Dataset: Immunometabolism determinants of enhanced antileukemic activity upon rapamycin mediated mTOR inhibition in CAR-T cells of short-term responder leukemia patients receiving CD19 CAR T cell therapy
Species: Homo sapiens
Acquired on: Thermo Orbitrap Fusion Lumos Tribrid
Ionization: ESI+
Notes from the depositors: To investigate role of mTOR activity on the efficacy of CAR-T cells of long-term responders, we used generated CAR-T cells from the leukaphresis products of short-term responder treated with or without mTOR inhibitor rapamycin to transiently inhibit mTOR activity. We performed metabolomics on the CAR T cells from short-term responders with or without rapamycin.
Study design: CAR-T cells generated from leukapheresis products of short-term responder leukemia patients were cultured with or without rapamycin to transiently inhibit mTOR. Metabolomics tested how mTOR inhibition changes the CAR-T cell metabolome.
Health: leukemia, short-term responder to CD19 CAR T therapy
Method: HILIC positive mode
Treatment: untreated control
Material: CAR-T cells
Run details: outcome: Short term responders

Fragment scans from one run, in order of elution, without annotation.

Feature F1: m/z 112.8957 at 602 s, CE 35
112.8954 | 100
43.0290 | 26
74.0944 | 16
44.0494 | 14
43.0178 | 14
78.0152 | 11
42.0337 | 11
74.0968 | 11
59.9495 | 11

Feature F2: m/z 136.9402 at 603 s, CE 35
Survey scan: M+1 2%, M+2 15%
92.0574 | 100
94.0648 | 99
43.0177 | 75
81.0698 | 66
95.0854 | 52
73.0953 | 47
123.1507 | 46
104.8535 | 41

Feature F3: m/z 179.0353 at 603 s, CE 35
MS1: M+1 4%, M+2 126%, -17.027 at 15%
138.9925 | 100
62.9289 | 52
79.9554 | 49
121.9659 | 19
179.0350 | 19
97.0758 | 13
103.9554 | 13
120.9819 | 10
148.9880 | 9
40.9612 | 9
162.0082 | 8
70.0524 | 7
97.9660 | 5
42.0337 | 5
45.0334 | 4
73.0284 | 4
121.1029 | 3

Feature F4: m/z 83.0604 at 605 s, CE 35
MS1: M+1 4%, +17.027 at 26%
42.0337 | 100

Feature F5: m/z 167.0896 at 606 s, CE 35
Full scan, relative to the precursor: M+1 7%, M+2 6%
121.0838 | 100
104.0573 | 27
94.0729 | 7
79.0540 | 4
43.0178 | 4
92.0573 | 3
45.9424 | 3

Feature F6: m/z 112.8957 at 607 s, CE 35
112.8954 | 100
43.0290 | 40
44.0494 | 26
42.0337 | 20
70.0398 | 19
95.0601 | 16

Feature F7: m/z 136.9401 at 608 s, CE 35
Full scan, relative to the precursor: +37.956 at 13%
94.0649 | 100
92.0574 | 58
67.0540 | 44
91.8612 | 33
43.0177 | 30
86.1169 | 30

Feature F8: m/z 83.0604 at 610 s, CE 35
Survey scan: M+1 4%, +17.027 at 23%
42.0337 | 100

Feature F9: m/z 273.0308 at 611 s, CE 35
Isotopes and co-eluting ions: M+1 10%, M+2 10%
273.0302 | 100
153.1021 | 56
126.0783 | 44
191.9302 | 28
62.0322 | 26
222.8273 | 24
201.8663 | 24
87.0597 | 24
48.0617 | 24
76.0624 | 23
66.9600 | 23
63.9378 | 23

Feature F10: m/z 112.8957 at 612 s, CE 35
112.8956 | 100
43.0289 | 90
44.0494 | 78
69.0445 | 70
43.0177 | 60
90.1058 | 42
53.0111 | 41
81.0060 | 40

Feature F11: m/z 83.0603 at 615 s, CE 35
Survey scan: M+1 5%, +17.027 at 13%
42.0337 | 100

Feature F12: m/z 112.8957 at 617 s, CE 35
43.0290 | 100
42.0337 | 62
112.8956 | 54
72.0443 | 54
44.0494 | 51
43.0178 | 39
68.9447 | 37
96.0438 | 32

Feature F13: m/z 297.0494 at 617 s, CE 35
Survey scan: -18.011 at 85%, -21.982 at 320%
126.0784 | 100
257.0563 | 63
81.0697 | 42
157.8678 | 40
116.0820 | 36
231.7379 | 34

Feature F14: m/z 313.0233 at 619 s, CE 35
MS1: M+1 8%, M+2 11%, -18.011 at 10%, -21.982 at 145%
313.0233 | 100
254.9811 | 99
283.0120 | 88
295.0122 | 70
59.0602 | 62
156.0776 | 34
180.1900 | 34

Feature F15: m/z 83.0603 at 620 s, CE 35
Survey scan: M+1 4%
42.0337 | 100

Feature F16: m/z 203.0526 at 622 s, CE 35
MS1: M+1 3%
85.0282 | 100
102.9543 | 60
120.9643 | 42
144.9225 | 42
199.9255 | 40
110.8499 | 37

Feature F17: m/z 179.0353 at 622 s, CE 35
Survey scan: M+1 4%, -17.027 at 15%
138.9924 | 100
62.9288 | 67
79.9554 | 52
179.0349 | 20
121.9659 | 17
73.0282 | 15
103.9553 | 14
120.9819 | 13
148.9882 | 12
162.0085 | 7
97.9660 | 5
45.0334 | 5
42.0337 | 4
120.0803 | 3
45.9069 | 3
170.9863 | 3
84.0553 | 3

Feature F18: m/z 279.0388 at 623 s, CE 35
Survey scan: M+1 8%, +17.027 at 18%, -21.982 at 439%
219.0560 | 100
174.2216 | 86
251.9885 | 83
74.1058 | 79
111.0962 | 73
104.8703 | 72

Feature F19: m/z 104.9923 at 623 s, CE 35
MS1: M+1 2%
64.0156 | 100
88.0756 | 5
76.8799 | 3
47.9483 | 3

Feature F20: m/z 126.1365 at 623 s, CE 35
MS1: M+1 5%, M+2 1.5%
62.0885 | 100
61.0917 | 25
65.0866 | 17
126.1361 | 16
60.0744 | 14
58.0699 | 10
42.0417 | 10
84.0805 | 8
48.0745 | 7
44.0462 | 7
102.9075 | 5
115.9516 | 5
50.0785 | 5

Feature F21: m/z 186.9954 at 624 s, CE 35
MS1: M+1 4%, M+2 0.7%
104.9921 | 100

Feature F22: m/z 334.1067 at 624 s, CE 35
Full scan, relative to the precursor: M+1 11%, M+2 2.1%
170.1003 | 100

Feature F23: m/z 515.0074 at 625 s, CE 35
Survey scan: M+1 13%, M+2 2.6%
104.9924 | 100
268.9988 | 91
186.9956 | 79
270.0020 | 3
351.0017 | 2

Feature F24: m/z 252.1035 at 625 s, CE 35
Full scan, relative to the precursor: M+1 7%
170.1002 | 100

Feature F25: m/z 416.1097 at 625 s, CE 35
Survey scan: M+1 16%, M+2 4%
170.1003 | 100
334.1060 | 6
252.1033 | 4
171.1035 | 3

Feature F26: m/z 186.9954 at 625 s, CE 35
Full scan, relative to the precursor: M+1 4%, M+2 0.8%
104.9921 | 100
105.9954 | 85
45.0250 | 8
45.0263 | 7

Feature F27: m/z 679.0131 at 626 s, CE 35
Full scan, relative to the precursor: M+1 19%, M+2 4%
268.9982 | 100
186.9952 | 80
104.9921 | 69
433.0038 | 38
351.0010 | 11
515.0063 | 6

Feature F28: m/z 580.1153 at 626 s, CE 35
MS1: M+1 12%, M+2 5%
170.1003 | 100
334.1062 | 47
252.1033 | 5
104.9922 | 3
186.9953 | 2
268.9983 | 2

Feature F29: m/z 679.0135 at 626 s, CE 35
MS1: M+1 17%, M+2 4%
268.9984 | 100
104.9922 | 94
186.9953 | 84
270.0018 | 47
434.0075 | 30
433.0042 | 25
187.9987 | 22
105.9956 | 11
351.0011 | 8
352.0046 | 7
516.0106 | 6
515.0060 | 4
271.0026 | 2
435.0085 | 2

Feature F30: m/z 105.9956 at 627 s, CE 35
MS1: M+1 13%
66.1753 | 100
47.5145 | 89
67.1170 | 89
42.5485 | 87
49.9104 | 87
89.9102 | 83
46.8822 | 75
61.8555 | 74
51.1738 | 73
71.2406 | 71
75.7025 | 71

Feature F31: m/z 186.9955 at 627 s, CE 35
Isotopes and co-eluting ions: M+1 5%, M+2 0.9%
178.2874 | 100
81.4044 | 34
61.9042 | 33
111.6796 | 31
52.5337 | 31
158.4696 | 31
83.4956 | 30
106.5704 | 29
67.7352 | 29
104.9925 | 29
160.2066 | 28
80.1463 | 28

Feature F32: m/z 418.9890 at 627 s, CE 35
104.9922 | 100
186.9953 | 51
268.9984 | 13
254.9828 | 12
172.9797 | 10
90.9765 | 9

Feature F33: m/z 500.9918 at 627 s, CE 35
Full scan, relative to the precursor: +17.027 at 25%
104.9922 | 100
186.9953 | 73
268.9984 | 71
254.9827 | 34
172.9797 | 11
90.9766 | 5
270.0017 | 2

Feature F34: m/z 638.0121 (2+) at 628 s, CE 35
268.9982 | 100
186.9952 | 64
433.0039 | 32
104.9921 | 31
515.0066 | 25
351.0011 | 8
597.0093 | 4
228.9836 | 3

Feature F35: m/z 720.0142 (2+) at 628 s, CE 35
268.9986 | 100
186.9953 | 55
433.0045 | 36
515.0073 | 32
104.9922 | 23
597.0106 | 8
351.0014 | 8
679.0131 | 5
270.0017 | 3
761.0157 | 2

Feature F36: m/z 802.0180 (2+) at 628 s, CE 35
268.9990 | 100
186.9955 | 51
433.0050 | 39
515.0081 | 37
104.9923 | 18
597.0113 | 11
679.0139 | 10
351.0019 | 9
761.0172 | 5
843.0198 | 4
270.0019 | 4
516.0114 | 3
434.0082 | 3

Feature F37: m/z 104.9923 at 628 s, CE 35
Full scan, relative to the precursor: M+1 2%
64.0156 | 100
99.9676 | 10
94.9201 | 10
63.0952 | 9
91.9830 | 9

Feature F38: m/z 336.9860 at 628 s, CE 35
104.9921 | 100
186.9953 | 41
90.9764 | 13
172.9796 | 13
254.9825 | 4
152.9591 | 3
268.9981 | 2

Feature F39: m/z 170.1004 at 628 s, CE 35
170.1001 | 100
160.9309 | 8
111.0211 | 7
134.1739 | 7
150.8068 | 7
92.1073 | 6

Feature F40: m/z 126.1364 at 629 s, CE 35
62.0885 | 100
61.0917 | 36
65.0865 | 20
126.1365 | 16
42.0416 | 13
53.0536 | 11
58.9168 | 11

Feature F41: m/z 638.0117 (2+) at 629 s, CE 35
268.9983 | 100
186.9952 | 66
433.0040 | 33
104.9921 | 29
515.0067 | 26
351.0012 | 7
597.0095 | 5
270.0016 | 4
434.0076 | 2
516.0104 | 2
679.0125 | 2

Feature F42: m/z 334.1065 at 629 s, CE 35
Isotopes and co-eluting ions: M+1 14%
170.1003 | 100

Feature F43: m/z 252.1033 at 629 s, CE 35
170.1001 | 100
143.1050 | 4
152.0374 | 4
70.0647 | 3
186.2370 | 3

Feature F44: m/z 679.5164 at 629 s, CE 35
268.9984 | 100
186.9953 | 78
104.9922 | 68
433.0041 | 37
351.0013 | 11
515.0067 | 6
270.0020 | 2

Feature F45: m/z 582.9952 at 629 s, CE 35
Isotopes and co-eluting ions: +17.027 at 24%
104.9922 | 100
268.9984 | 99
186.9953 | 87
254.9827 | 32
172.9796 | 9
418.9888 | 6
433.0045 | 4
90.9766 | 4
351.0012 | 4
270.0017 | 2

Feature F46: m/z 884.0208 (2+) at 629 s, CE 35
268.9990 | 100
186.9955 | 50
515.0082 | 42
433.0050 | 41
104.9923 | 16
597.0115 | 13
679.0142 | 12
351.0019 | 8
843.0202 | 7
761.0170 | 7
270.0020 | 3
516.0114 | 2
925.0225 | 2
434.0084 | 2

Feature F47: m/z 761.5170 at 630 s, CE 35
268.9984 | 100
186.9953 | 80
104.9922 | 69
433.0042 | 42
515.0068 | 15
351.0013 | 8
270.0017 | 8
434.0077 | 6
187.9986 | 4
516.0102 | 3

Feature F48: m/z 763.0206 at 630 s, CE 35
104.9921 | 100
268.9983 | 98
186.9952 | 90
271.0029 | 29
435.0095 | 29
433.0045 | 27
270.0017 | 25
434.0076 | 16
188.9997 | 16
187.9987 | 13
517.0128 | 11
105.9955 | 7
515.0063 | 7
106.9963 | 6
351.0018 | 6
516.0110 | 6
352.0045 | 4
353.0061 | 3
524.9639 | 3

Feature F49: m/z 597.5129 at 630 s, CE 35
268.9983 | 100
104.9922 | 86
186.9952 | 81
433.0039 | 10
351.0011 | 5
270.0016 | 2

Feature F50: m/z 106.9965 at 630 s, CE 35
50.7248 | 100
49.8447 | 35
99.3462 | 32
45.5203 | 30
46.3789 | 30
47.8876 | 30
74.9135 | 30
74.5397 | 30
78.0749 | 29
55.3245 | 29
54.2429 | 27
50.7263 | 25

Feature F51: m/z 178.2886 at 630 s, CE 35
90.8793 | 100
107.1121 | 88
65.0014 | 87
47.9495 | 84

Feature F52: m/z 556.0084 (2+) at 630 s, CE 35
268.9981 | 100
186.9951 | 73
104.9921 | 54
433.0038 | 28
515.0064 | 12
228.9834 | 11
351.0008 | 7
270.0014 | 5
392.9891 | 4
434.0072 | 2
187.9984 | 2

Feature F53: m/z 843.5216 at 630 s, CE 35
268.9986 | 100
186.9954 | 77
104.9923 | 59
433.0046 | 54
515.0073 | 35
351.0016 | 11
270.0018 | 3
434.0080 | 3
597.0109 | 3
516.0109 | 2

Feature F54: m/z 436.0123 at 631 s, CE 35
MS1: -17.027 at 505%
104.9921 | 100
186.9951 | 35
188.9996 | 28
106.9963 | 27
187.9987 | 25
105.9952 | 24
272.0057 | 21
271.0034 | 19
153.1936 | 11
201.1682 | 10
79.0773 | 9
98.9705 | 9
156.9897 | 9
67.9448 | 9
145.9878 | 9
70.9783 | 9
161.9746 | 9
224.0691 | 8

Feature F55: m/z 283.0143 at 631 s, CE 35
104.9921 | 100
119.0077 | 53
160.0344 | 10
201.0107 | 9
118.9714 | 6
186.9952 | 5
92.9794 | 4
97.9550 | 4
267.3365 | 4
169.9591 | 3

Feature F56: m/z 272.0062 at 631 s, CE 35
104.9921 | 100
106.9963 | 57
224.1823 | 52
248.2312 | 48
90.1195 | 41
54.0811 | 40
60.9353 | 40
52.0624 | 39

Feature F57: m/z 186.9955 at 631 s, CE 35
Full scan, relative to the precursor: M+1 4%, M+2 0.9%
104.9921 | 100

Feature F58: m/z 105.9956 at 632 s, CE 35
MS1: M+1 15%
62.0781 | 100
54.0526 | 98
55.9141 | 93
57.9301 | 91

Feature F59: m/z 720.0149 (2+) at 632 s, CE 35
268.9983 | 100
186.9953 | 63
433.0043 | 33
104.9921 | 30
515.0070 | 27
270.0017 | 20
228.9836 | 16
516.0106 | 13
434.0077 | 12
351.0012 | 7
187.9987 | 7
392.9897 | 7
597.0107 | 5
474.9921 | 5
598.0135 | 4
271.0028 | 4
679.0128 | 4
517.0117 | 3
556.9950 | 3
435.0089 | 3
680.0167 | 3

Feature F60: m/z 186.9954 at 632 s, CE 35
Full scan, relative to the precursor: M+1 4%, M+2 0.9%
104.9920 | 100
105.9954 | 88
67.9496 | 19
103.8956 | 17
101.0386 | 15
